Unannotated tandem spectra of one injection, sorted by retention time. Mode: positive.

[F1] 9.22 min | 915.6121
      m/e       int
-------------------
  105.075      0.08
  226.959      0.17
  309.989      0.07
  328.176      0.08
  357.147      0.08
  362.926      0.10
  475.361      0.08
  515.315      0.07
  607.266      0.08
  638.669      0.08
  748.501      0.09
  849.545      0.11
  850.567      0.12
  871.837      0.08
  911.536      0.08
  912.630      0.13
  913.659      0.09
  915.598      1.00

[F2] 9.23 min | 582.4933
      m/e       int
-------------------
   95.085      0.07
  142.939      0.22
  221.118      0.09
  238.144      0.10
  267.288      0.07
  280.306      0.07
  282.311      0.08
  351.281      0.08
  446.880      0.08
  448.918      0.08
  517.344      0.07
  536.581      0.09
  539.315      0.15
  548.535      0.07
  579.452      0.10
  580.387      0.14
  580.458      0.13
  582.486      1.00

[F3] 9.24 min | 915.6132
      m/e       int
-------------------
  148.072      0.05
  158.967      0.06
  263.123      0.05
  280.229      0.06
  343.166      0.06
  505.471      0.06
  515.313      0.09
  516.327      0.10
  747.519      0.09
  774.510      0.06
  775.528      0.07
  789.988      0.06
  849.549      0.08
  912.635      0.05
  913.518      0.06
  913.582      0.07
  913.777      0.06
  915.605      1.00

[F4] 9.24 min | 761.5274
      m/e       int
-------------------
  261.225      0.07
  276.086      0.08
  311.144      0.07
  469.270      0.19
  470.284      0.10
  477.334      0.08
  483.308      0.11
  519.279      0.09
  519.338      0.08
  522.592      0.11
  533.313      0.15
  534.317      0.09
  602.508      0.09
  698.949      0.08
  758.552      0.11
  759.533      0.13
  759.603      0.15
  761.518      1.00

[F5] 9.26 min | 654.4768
      m/e       int
-------------------
  574.463      0.04
  586.479      1.00
  587.484      0.46
  588.478      0.13
  589.493      0.05
  608.464      0.05
  651.542      0.05

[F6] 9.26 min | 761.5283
      m/e       int
-------------------
  158.960      0.07
  191.189      0.04
  203.146      0.04
  225.220      0.05
  226.963      0.04
  230.956      0.04
  294.103      0.04
  299.262      0.05
  392.191      0.04
  461.308      0.05
  483.290      0.12
  484.289      0.07
  507.325      0.05
  512.323      0.05
  519.284      0.07
  758.574      0.06
  760.013      0.05
  761.517      1.00

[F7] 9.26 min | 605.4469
      m/e       int
-------------------
  144.938      0.16
  164.919      0.23
  279.193      1.00
  279.247      0.20
  282.325      0.15
  299.129      0.16
  301.166      0.15
  349.235      0.24
  527.375      0.15
  550.462      0.16
  557.498      0.17
  559.299      0.16
  601.530      0.20
  602.403      0.16
  602.443      0.20
  602.499      0.22
  603.403      0.26
  603.450      0.36

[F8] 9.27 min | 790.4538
      m/e       int
-------------------
  146.124      0.07
  158.961      0.32
  186.110      0.08
  226.950      1.00
  227.951      0.08
  315.127      0.08
  330.217      0.07
  344.894      0.07
  417.376      0.07
  439.292      0.07
  466.344      0.07
  586.484      0.12
  587.468      0.15
  588.482      0.07
  721.517      0.07
  787.488      0.07
  788.568      0.10
  788.636      0.08

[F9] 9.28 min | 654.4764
      m/e       int
-------------------
  586.479      1.00
  587.480      0.51
  588.482      0.11
  608.458      0.05
  609.468      0.04
  651.424      0.04

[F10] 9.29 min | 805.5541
      m/e       int
-------------------
   97.028      0.04
  155.132      0.03
  226.950      0.08
  233.118      0.03
  242.924      0.04
  296.158      0.04
  429.444      0.04
  430.918      0.06
  494.372      0.04
  497.308      0.36
  498.312      0.15
  499.316      0.05
  517.279      0.06
  590.380      0.04
  801.551      0.04
  802.531      0.04
  803.528      0.08
  805.544      1.00

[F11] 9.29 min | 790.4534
      m/e       int
-------------------
  142.932      0.08
  158.963      0.32
  165.091      0.10
  226.950      1.00
  227.947      0.10
  227.977      0.11
  246.040      0.10
  337.274      0.09
  353.253      0.08
  465.270      0.08
  497.413      0.09
  570.448      0.08
  586.481      0.13
  587.484      0.11
  658.589      0.10
  787.017      0.08
  787.465      0.10
  788.540      0.16

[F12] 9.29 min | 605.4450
      m/e       int
-------------------
  142.937      0.16
  148.111      0.17
  164.922      1.00
  210.925      0.40
  226.951      0.16
  242.292      0.16
  279.194      0.47
  336.924      0.17
  349.235      0.23
  565.259      0.19
  570.847      0.18
  588.466      0.16
  590.211      0.19
  602.465      0.22
  602.516      0.35
  603.408      0.39
  603.448      0.25
  603.497      0.27

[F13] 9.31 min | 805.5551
      m/e       int
-------------------
  226.950      0.02
  239.238      0.01
  313.270      0.02
  314.275      0.02
  362.925      0.01
  457.310      0.01
  497.307      0.23
  498.309      0.08
  498.903      0.01
  499.310      0.01
  517.274      0.02
  518.272      0.01
  549.300      0.02
  802.549      0.01
  803.529      0.03
  805.544      1.00

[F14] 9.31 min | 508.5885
      m/e       int
-------------------
  161.128      0.46
  250.263      0.50
  256.302      0.32
  270.283      0.50
  270.320      0.69
  361.270      0.46
  382.274      0.72
  414.769      0.49
  433.728      0.56
  439.149      1.00
  439.308      0.53
  450.484      0.49
  461.235      0.55
  468.969      0.50
  505.421      0.56
  505.551      0.49
  506.288      0.35
  506.448      0.42

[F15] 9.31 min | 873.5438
      m/e       int
-------------------
  226.952      0.10
  321.185      0.06
  362.923      0.05
  497.310      0.13
  498.312      0.16
  517.279      0.08
  535.239      0.06
  594.415      0.05
  595.255      0.11
  598.472      0.06
  805.540      1.00
  806.544      0.50
  807.549      0.25
  808.551      0.07
  827.527      0.07
  828.527      0.06
  871.628      0.05
  871.730      0.05

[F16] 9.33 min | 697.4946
      m/e       int
-------------------
  112.128      0.20
  147.119      0.20
  181.089      0.21
  240.243      0.20
  243.082      0.30
  282.281      0.25
  365.321      0.20
  417.197      0.21
  430.906      0.38
  441.248      0.26
  441.324      0.40
  469.274      1.00
  470.274      0.31
  491.366      0.20
  497.308      0.28
  562.479      0.51
  621.285      0.22
  695.566      0.39

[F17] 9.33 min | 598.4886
      m/e       int
-------------------
  158.965      0.04
  186.126      0.04
  226.947      0.04
  227.191      0.05
  273.187      0.05
  274.264      0.04
  312.329      0.05
  327.168      0.05
  328.245      0.05
  342.205      0.04
  463.139      0.04
  497.959      0.06
  559.550      0.04
  595.504      0.06
  595.662      0.06
  596.420      0.06
  596.628      0.06
  598.480      1.00

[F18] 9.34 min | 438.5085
      m/e       int
-------------------
  199.163      0.03
  214.255      0.04
  242.286      0.05
  365.177      0.03
  371.179      0.02
  386.199      0.02
  420.243      0.03
  436.460      0.03
  438.502      1.00

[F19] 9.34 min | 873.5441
      m/e       int
-------------------
  108.058      0.05
  226.947      0.06
  313.285      0.05
  497.310      0.21
  498.311      0.15
  535.228      0.06
  596.258      0.05
  599.491      0.06
  700.391      0.06
  736.548      0.05
  795.501      0.06
  803.526      0.05
  805.544      1.00
  806.544      0.65
  807.552      0.22
  870.534      0.05
  870.634      0.07
  871.490      0.05

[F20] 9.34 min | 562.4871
      m/e       int
-------------------
  107.049      0.11
  135.107      0.11
  226.953      0.12
  257.234      0.11
  274.251      0.12
  275.238      0.29
  336.255      0.16
  362.926      0.26
  430.919      0.14
  528.479      0.21
  546.430      0.14
  546.482      0.33
  547.500      0.17
  559.460      0.20
  559.508      0.11
  559.559      0.27
  560.560      0.14
  562.479      1.00

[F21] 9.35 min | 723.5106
      m/e       int
-------------------
   95.081      0.04
  243.087      0.04
  311.254      0.05
  453.348      0.04
  469.276      0.25
  470.281      0.05
  495.291      0.16
  496.295      0.04
  561.451      0.04
  586.479      0.10
  587.480      0.08
  588.489      0.07
  685.436      0.06
  720.411      0.04
  720.553      0.06
  721.478      0.10
  721.553      0.09
  723.502      1.00

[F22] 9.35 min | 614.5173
      m/e       int
-------------------
  105.071      0.07
  197.085      0.07
  276.010      0.08
  281.229      0.08
  285.181      0.07
  304.220      0.08
  333.225      0.08
  406.301      0.07
  434.323      0.11
  453.357      0.07
  481.779      0.09
  520.373      0.08
  547.293      0.09
  550.469      0.08
  611.486      0.11
  611.924      0.07
  612.427      0.08
  614.509      1.00

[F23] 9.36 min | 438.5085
      m/e       int
-------------------
  143.101      0.03
  214.247      0.02
  242.282      0.03
  243.288      0.03
  268.275      0.03
  301.178      0.02
  325.356      0.03
  340.373      0.03
  371.158      0.02
  373.231      0.04
  384.758      0.03
  387.425      0.02
  438.503      1.00

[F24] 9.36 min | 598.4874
      m/e       int
-------------------
  152.026      0.08
  167.051      0.07
  168.184      0.09
  187.102      0.09
  226.950      0.11
  245.223      0.08
  287.074      0.09
  341.200      0.07
  362.926      0.14
  412.373      0.10
  521.272      0.07
  532.465      0.13
  567.424      0.08
  595.492      0.12
  595.673      0.08
  595.877      0.10
  596.458      0.12
  598.479      1.00

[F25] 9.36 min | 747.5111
      m/e       int
-------------------
  226.949      0.17
  282.261      0.11
  285.237      0.14
  447.300      0.11
  469.273      0.26
  470.272      0.34
  494.566      0.15
  519.290      0.16
  520.291      0.10
  545.512      0.10
  590.494      0.10
  612.983      0.10
  643.926      0.11
  645.518      0.10
  685.600      0.10
  744.490      0.19
  745.583      0.17
  747.501      1.00

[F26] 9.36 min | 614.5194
      m/e       int
-------------------
  149.127      0.42
  182.188      0.45
  222.143      0.49
  274.122      0.44
  280.225      0.46
  280.255      0.44
  285.007      1.00
  300.065      0.47
  322.858      0.44
  434.319      0.47
  461.320      0.43
  570.461      0.52
  580.292      0.47
  596.507      0.50
  611.489      0.65
  612.018      0.56
  612.460      0.43
  612.509      0.95

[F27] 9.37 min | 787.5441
      m/e       int
-------------------
  173.135      0.11
  200.954      0.08
  226.951      0.12
  235.143      0.09
  237.140      0.08
  441.246      0.10
  469.270      0.24
  495.293      0.11
  529.287      0.09
  587.487      0.10
  721.463      0.13
  723.500      1.00
  724.504      0.27
  745.480      0.21
  784.592      0.13
  785.285      0.11
  785.572      0.13
  787.534      0.35

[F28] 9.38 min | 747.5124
      m/e       int
-------------------
  146.118      0.05
  262.249      0.08
  469.268      0.06
  495.575      0.06
  511.281      0.05
  519.291      0.07
  614.529      0.06
  709.381      0.06
  711.416      0.06
  725.572      0.08
  742.832      0.05
  743.545      0.08
  744.493      0.07
  744.833      0.09
  745.533      0.05
  745.582      0.09
  745.839      0.07
  747.501      1.00

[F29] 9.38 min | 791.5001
      m/e       int
-------------------
  158.966      0.10
  164.927      0.07
  193.023      0.07
  193.195      0.06
  226.951      0.08
  291.165      0.06
  403.065      0.06
  469.280      0.14
  495.285      0.12
  586.477      0.11
  723.503      1.00
  724.499      0.31
  725.509      0.15
  745.489      0.06
  746.490      0.08
  787.531      0.11
  788.562      0.09
  789.511      0.18

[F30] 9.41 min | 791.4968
      m/e       int
-------------------
  111.071      0.11
  129.990      0.10
  173.022      0.11
  226.950      0.24
  264.082      0.10
  469.271      0.12
  547.346      0.10
  652.408      0.10
  723.498      1.00
  724.505      0.42
  725.513      0.20
  745.478      0.11
  746.507      0.10
  787.528      0.10
  788.542      0.10
  788.617      0.10
  789.502      0.11
  789.598      0.10

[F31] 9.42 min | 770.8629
      m/e       int
-------------------
  158.965      0.39
  226.953      0.73
  257.043      0.28
  306.185      0.32
  311.259      0.29
  313.274      0.80
  333.247      0.47
  351.236      0.30
  362.932      0.31
  430.917      0.38
  497.309      1.00
  498.895      0.57
  517.278      0.37
  566.889      0.70
  586.491      0.37
  634.870      0.37
  767.550      0.43
  768.620      0.31

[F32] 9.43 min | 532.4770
      m/e       int
-------------------
  160.949      0.02
  226.951      0.05
  253.212      0.02
  274.260      0.03
  398.362      0.02
  406.693      0.03
  489.364      0.03
  495.855      0.02
  508.841      0.02
  511.484      0.03
  522.367      0.02
  529.374      0.03
  529.450      0.02
  530.280      0.03
  530.378      0.03
  530.449      0.12
  530.525      0.06
  532.470      1.00

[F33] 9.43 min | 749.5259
      m/e       int
-------------------
  143.108      0.19
  201.954      0.19
  243.074      0.25
  311.252      0.23
  469.275      0.30
  470.276      0.21
  494.576      0.21
  495.293      1.00
  511.276      0.19
  522.604      0.20
  566.274      0.18
  611.490      0.20
  711.380      0.20
  746.410      0.20
  746.526      0.18
  746.568      0.25
  746.843      0.42
  747.496      0.89

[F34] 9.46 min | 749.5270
      m/e       int
-------------------
  226.947      0.02
  243.082      0.02
  251.124      0.02
  285.245      0.03
  469.272      0.07
  495.289      0.09
  496.294      0.02
  521.309      0.04
  586.484      0.03
  745.587      0.02
  746.487      0.02
  746.578      0.02
  746.852      0.03
  747.498      0.11
  747.592      0.03
  747.662      0.02
  747.854      0.02
  749.517      1.00

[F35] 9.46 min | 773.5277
      m/e       int
-------------------
  150.106      0.07
  235.164      0.07
  243.204      0.07
  313.274      0.17
  430.912      0.08
  495.299      0.12
  497.307      0.33
  498.312      0.11
  498.899      0.11
  519.306      0.11
  520.322      0.08
  549.336      0.08
  566.900      0.11
  706.582      0.09
  770.568      0.15
  771.462      0.09
  771.567      0.17
  773.517      1.00

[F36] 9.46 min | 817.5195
      m/e       int
-------------------
  105.108      0.08
  203.055      0.08
  241.067      0.08
  299.064      0.11
  373.178      0.26
  469.280      0.14
  519.283      0.09
  586.476      0.09
  608.257      0.10
  746.563      0.08
  749.515      1.00
  750.518      0.48
  751.519      0.11
  752.520      0.08
  753.523      0.10
  814.619      0.10
  815.571      0.14
  815.655      0.15

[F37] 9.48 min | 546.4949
      m/e       int
-------------------
  134.100      0.09
  147.119      0.08
  150.091      0.07
  229.187      0.07
  230.188      0.07
  262.258      0.07
  270.283      0.07
  289.175      0.08
  374.385      0.07
  419.219      0.08
  444.748      0.07
  470.324      0.07
  528.475      0.08
  542.352      0.07
  544.339      0.08
  544.398      0.10
  544.471      1.00
  544.538      0.15

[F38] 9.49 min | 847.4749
      m/e       int
-------------------
  142.077      0.07
  226.975      0.07
  245.117      0.07
  462.235      0.07
  488.284      0.07
  549.241      0.12
  550.249      0.08
  568.401      0.07
  595.420      0.07
  609.008      0.08
  609.268      1.00
  610.273      0.30
  611.274      0.19
  718.446      0.08
  843.658      0.07
  844.602      0.08
  844.637      0.09
  845.570      0.14

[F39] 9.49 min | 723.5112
      m/e       int
-------------------
  143.075      0.25
  200.142      0.35
  221.808      0.24
  285.241      0.73
  337.274      0.34
  470.268      0.24
  477.238      0.26
  499.314      0.24
  547.475      0.32
  586.479      0.57
  587.483      0.47
  588.492      0.30
  685.435      0.38
  712.875      0.27
  720.569      0.36
  720.606      0.35
  721.473      1.00
  721.552      0.40

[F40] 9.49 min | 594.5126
      m/e       int
-------------------
  184.887      0.09
  230.158      0.11
  313.133      0.13
  318.251      0.11
  322.311      0.08
  342.241      0.09
  482.540      0.08
  490.217      0.10
  511.286      0.08
  553.360      0.09
  554.348      0.11
  574.391      0.09
  591.487      0.23
  592.410      0.13
  592.465      0.12
  592.504      0.16
  592.623      0.14
  594.508      1.00

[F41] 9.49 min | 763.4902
      m/e       int
-------------------
  105.069      0.13
  226.954      0.33
  311.266      0.11
  364.994      0.12
  372.327      0.12
  435.244      0.25
  436.263      0.12
  442.346      0.11
  492.238      0.12
  507.274      1.00
  508.274      0.33
  523.596      0.15
  572.437      0.14
  760.574      0.12
  760.849      0.14
  761.297      0.17
  761.535      0.20
  761.583      0.21

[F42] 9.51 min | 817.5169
      m/e       int
-------------------
  469.276      0.10
  521.308      0.07
  749.516      1.00
  750.521      0.42
  751.521      0.21
  815.648      0.07

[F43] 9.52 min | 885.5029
      m/e       int
-------------------
  469.276      0.12
  470.279      0.05
  522.313      0.05
  575.259      0.06
  586.517      0.04
  749.517      1.00
  750.521      0.38
  751.523      0.13
  882.561      0.06

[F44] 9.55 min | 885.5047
      m/e       int
-------------------
  203.064      0.05
  226.960      0.04
  365.207      0.04
  469.271      0.08
  497.306      0.04
  535.276      0.06
  576.261      0.04
  609.284      0.10
  609.701      0.05
  610.265      0.05
  749.516      1.00
  750.519      0.40
  751.527      0.13
  883.641      0.04

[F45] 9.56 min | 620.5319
      m/e       int
-------------------
  164.921      0.01
  229.079      0.01
  267.265      0.01
  334.243      0.01
  340.344      0.01
  364.279      0.01
  538.175      0.01
  546.415      0.01
  549.341      0.01
  550.478      0.02
  551.482      0.01
  556.472      0.01
  602.499      0.01
  607.187      0.01
  617.485      0.01
  618.415      0.01
  618.511      0.01
  620.523      1.00

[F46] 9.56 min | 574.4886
      m/e       int
-------------------
  124.008      0.27
  193.184      0.30
  251.262      0.27
  282.274      0.43
  288.170      0.28
  291.083      0.26
  294.165      0.26
  300.284      0.45
  319.292      0.27
  352.274      0.30
  423.386      0.30
  535.237      0.31
  536.258      0.27
  552.387      0.26
  555.512      0.43
  572.408      0.38
  572.455      0.44
  572.518      1.00

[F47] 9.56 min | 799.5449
      m/e       int
-------------------
  123.088      0.19
  158.963      0.19
  212.163      0.18
  226.953      0.33
  235.131      0.21
  239.237      0.20
  304.095      0.19
  313.273      0.65
  314.272      0.19
  419.264      0.18
  497.308      1.00
  498.308      0.23
  519.293      0.21
  543.290      0.51
  544.294      0.46
  663.481      0.20
  663.520      0.23
  797.583      0.29

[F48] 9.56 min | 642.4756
      m/e       int
-------------------
  120.040      0.07
  158.958      0.08
  178.083      0.08
  198.964      0.08
  203.126      0.10
  271.125      0.10
  345.238      0.08
  348.303      0.08
  571.438      0.13
  574.478      1.00
  575.484      0.27
  576.493      0.09
  577.496      0.12
  596.467      0.16
  625.792      0.09
  639.484      0.08
  640.453      0.10
  640.534      0.07

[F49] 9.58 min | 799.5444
      m/e       int
-------------------
  125.059      0.32
  125.940      0.31
  151.081      0.28
  226.952      1.00
  239.235      0.30
  346.967      0.29
  430.915      0.28
  497.303      0.58
  498.909      0.37
  543.296      0.77
  566.884      0.46
  697.475      0.30
  736.569      0.44
  795.561      0.35
  796.547      0.34
  796.612      0.56
  797.577      0.55
  797.660      0.36

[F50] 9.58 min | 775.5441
      m/e       int
-------------------
  127.032      0.10
  158.958      0.09
  226.954      0.33
  235.210      0.10
  243.078      0.14
  323.191      0.09
  391.344      0.09
  495.288      0.23
  495.337      0.10
  497.308      0.28
  521.314      0.15
  640.501      0.09
  717.518      0.10
  760.133      0.10
  772.416      0.11
  773.516      0.89
  773.611      0.12
  775.534      1.00

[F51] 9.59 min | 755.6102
      m/e       int
-------------------
  174.100      0.26
  212.204      0.26
  226.958      0.32
  259.208      0.26
  277.178      0.29
  301.166      0.32
  584.764      0.26
  585.833      0.30
  593.567      0.28
  609.480      0.27
  618.406      0.27
  620.517      0.28
  688.572      0.35
  690.418      0.26
  751.512      0.62
  752.517      0.37
  753.525      1.00
  753.600      0.31

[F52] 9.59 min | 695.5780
      m/e       int
-------------------
  205.157      0.05
  282.191      0.04
  307.185      0.05
  380.355      0.04
  427.121      0.04
  457.357      0.05
  494.580      0.05
  524.526      0.05
  533.253      0.06
  536.274      0.04
  556.478      0.06
  676.106      0.05
  682.544      0.06
  692.465      0.08
  692.551      0.07
  692.598      0.04
  693.500      0.05
  695.568      1.00

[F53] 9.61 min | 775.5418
      m/e       int
-------------------
  100.108      0.07
  157.099      0.07
  158.086      0.07
  226.950      0.30
  351.165      0.07
  368.218      0.07
  381.209      0.07
  495.294      0.19
  521.300      0.08
  522.319      0.07
  522.486      0.08
  522.592      0.10
  570.496      0.07
  620.536      0.07
  731.554      0.07
  772.609      0.07
  773.517      0.26
  775.530      1.00

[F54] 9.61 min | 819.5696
      m/e       int
-------------------
  226.950      0.16
  313.189      0.08
  321.180      0.08
  350.200      0.08
  469.282      0.11
  521.308      0.11
  747.249      0.11
  749.518      1.00
  750.522      0.36
  751.516      0.24
  753.453      0.08
  755.579      0.08
  772.508      0.10
  815.658      0.27
  816.661      0.15
  817.509      0.10
  817.657      0.09
  819.563      0.33

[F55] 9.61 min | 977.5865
      m/e       int
-------------------
  158.955      0.08
  226.948      0.26
  241.160      0.10
  255.206      0.10
  362.928      0.11
  422.208      0.09
  438.150      0.09
  438.483      0.12
  493.324      0.09
  495.411      0.09
  495.462      0.08
  702.857      0.10
  775.529      0.12
  839.491      0.10
  839.536      0.13
  933.486      0.13
  975.679      0.16
  977.573      1.00

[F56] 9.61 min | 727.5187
      m/e       int
-------------------
  261.102      0.25
  285.238      0.45
  432.192      0.25
  586.499      0.27
  587.487      0.32
  594.494      0.24
  595.501      0.26
  679.376      0.23
  685.430      1.00
  686.438      0.37
  711.560      0.35
  723.483      0.25
  723.526      0.46
  723.584      0.43
  724.500      0.39
  724.567      0.46
  725.511      0.74
  725.569      0.75

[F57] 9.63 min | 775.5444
      m/e       int
-------------------
  226.952      0.06
  285.242      0.03
  305.170      0.02
  469.277      0.06
  495.290      0.12
  498.308      0.03
  517.283      0.03
  521.309      0.05
  522.314      0.03
  523.324      0.04
  547.323      0.04
  548.323      0.03
  600.546      0.02
  771.487      0.03
  772.516      0.03
  772.555      0.03
  773.518      0.17
  775.534      1.00

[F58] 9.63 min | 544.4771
      m/e       int
-------------------
  136.122      0.05
  234.235      0.06
  238.251      0.07
  243.201      0.06
  266.280      0.06
  275.253      0.08
  298.293      0.06
  307.269      0.06
  359.230      0.06
  405.848      0.06
  465.468      0.07
  475.414      0.06
  484.382      0.06
  510.347      0.06
  541.461      0.07
  542.417      0.06
  542.512      0.11
  544.469      1.00

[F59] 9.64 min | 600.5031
      m/e       int
-------------------
  117.063      0.05
  130.135      0.05
  226.952      0.11
  259.199      0.06
  264.270      0.06
  266.946      0.06
  324.154      0.06
  363.938      0.06
  365.318      0.06
  517.462      0.06
  597.405      0.08
  597.531      0.09
  598.386      0.06
  598.425      0.13
  598.471      0.24
  598.544      0.08
  598.890      0.06
  600.495      1.00

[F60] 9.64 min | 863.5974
      m/e       int
-------------------
  179.181      0.10
  212.125      0.11
  340.197      0.10
  497.295      0.24
  523.310      0.09
  537.298      0.10
  595.382      0.10
  629.453      0.10
  662.441      0.12
  724.498      0.13
  726.532      0.09
  795.586      0.15
  796.563      0.12
  799.523      0.13
  860.748      0.10
  861.615      0.11
  861.673      0.17
  863.585      1.00

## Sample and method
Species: Cyanobacteria
Instrument: maXis
Preparation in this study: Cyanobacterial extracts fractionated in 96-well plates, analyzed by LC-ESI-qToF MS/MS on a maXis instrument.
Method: LC-ESI-qToF MS/MS, maXis
Project: Cyanobacteria
Accession: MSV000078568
